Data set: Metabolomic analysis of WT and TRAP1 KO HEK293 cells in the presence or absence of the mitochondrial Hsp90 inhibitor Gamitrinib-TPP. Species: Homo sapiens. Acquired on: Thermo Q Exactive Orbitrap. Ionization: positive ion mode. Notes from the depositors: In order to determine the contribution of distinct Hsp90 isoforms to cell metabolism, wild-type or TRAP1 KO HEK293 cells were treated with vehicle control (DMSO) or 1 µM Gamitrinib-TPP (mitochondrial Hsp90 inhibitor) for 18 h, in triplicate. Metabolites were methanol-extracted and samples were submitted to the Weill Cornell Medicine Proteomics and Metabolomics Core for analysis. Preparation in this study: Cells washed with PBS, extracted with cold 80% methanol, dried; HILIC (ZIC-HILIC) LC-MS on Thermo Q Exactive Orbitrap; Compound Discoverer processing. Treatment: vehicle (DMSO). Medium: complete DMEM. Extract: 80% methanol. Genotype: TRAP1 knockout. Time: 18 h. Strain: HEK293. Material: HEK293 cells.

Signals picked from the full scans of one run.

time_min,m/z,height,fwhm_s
21.56,85.084,5.6e5,23
21.56,102.091,5.0e5,18
21.56,127.112,4.7e5,15
21.56,111.117,4.4e5,17
21.56,107.060,4.3e5,18
21.56,102.099,3.9e5,18
21.56,116.107,3.7e5,19
21.56,83.085,3.5e5,18
21.56,73.065,3.4e5,18
21.56,80.049,3.1e5,18
21.56,124.094,2.8e5,19
21.56,131.107,2.5e5,18
21.56,137.132,2.4e5,20
21.58,371.315,2.1e6,15
21.58,140.082,2.0e6,17
21.58,163.098,1.2e6,18
21.58,130.050,9.3e5,13
21.58,202.109,5.8e5,17
21.58,164.118,4.3e5,17
21.58,137.095,3.5e5,20
21.58,129.091,2.8e5,17
21.58,176.118,2.6e5,18
21.60,98.071,2.0e7,9
21.60,85.076,5.0e6,5
21.60,114.091,2.4e6,13
21.60,128.118,2.3e6,5
21.60,126.102,2.1e6,5
21.60,137.082,1.7e6,17
21.60,112.087,1.6e6,5
21.60,158.154,1.4e6,17
21.60,111.092,1.2e6,5
21.60,130.097,1.2e6,5
21.60,145.097,1.0e6,5
21.60,74.060,8.5e5,15
21.60,87.055,6.5e5,5
21.60,128.082,5.8e5,5
21.60,84.044,5.7e5,17
21.60,142.098,5.6e5,5
21.60,86.060,5.6e5,17
21.60,153.113,4.8e5,5
21.60,118.086,4.8e5,5
21.60,388.342,4.5e5,15
21.60,99.092,4.2e5,5
21.60,115.087,4.0e5,5
21.60,167.129,3.4e5,5
21.60,144.077,2.9e5,5
21.60,152.118,2.7e5,4
21.62,124.091,8.2e5,19
21.64,125.084,2.1e6,17
21.64,195.135,2.5e5,11
21.66,124.087,2.0e8,17
21.66,99.079,5.0e6,18
21.66,100.063,5.0e6,17
21.66,149.082,3.3e6,4
21.66,179.093,3.1e6,9
21.66,114.091,2.4e6,4
21.66,85.040,2.2e6,8
21.66,135.079,2.1e6,17
21.66,99.055,1.9e6,17
21.66,178.109,1.9e6,17
21.66,98.096,1.6e6,9
21.66,104.071,1.4e6,6
21.66,166.109,1.0e6,17
21.66,130.050,1.0e6,4
21.66,125.082,9.2e5,15
21.66,176.106,9.1e5,17
21.66,111.079,8.9e5,17
21.66,167.093,8.4e5,17
21.66,72.068,7.6e5,17
21.66,120.066,6.3e5,6
21.66,94.053,5.9e5,12
21.66,153.077,5.9e5,17
21.66,118.050,5.6e5,9
21.66,196.119,5.5e5,18
21.66,125.071,4.6e5,18
21.66,112.063,3.8e5,13
21.66,96.056,3.3e5,18
21.66,153.090,2.9e5,13
21.66,152.106,2.7e5,13
21.66,141.066,2.7e5,19
21.66,143.107,2.5e5,17
21.68,115.077,5.7e5,8
21.68,161.092,3.6e5,9
21.68,113.096,2.6e5,17
21.73,84.081,6.2e6,4
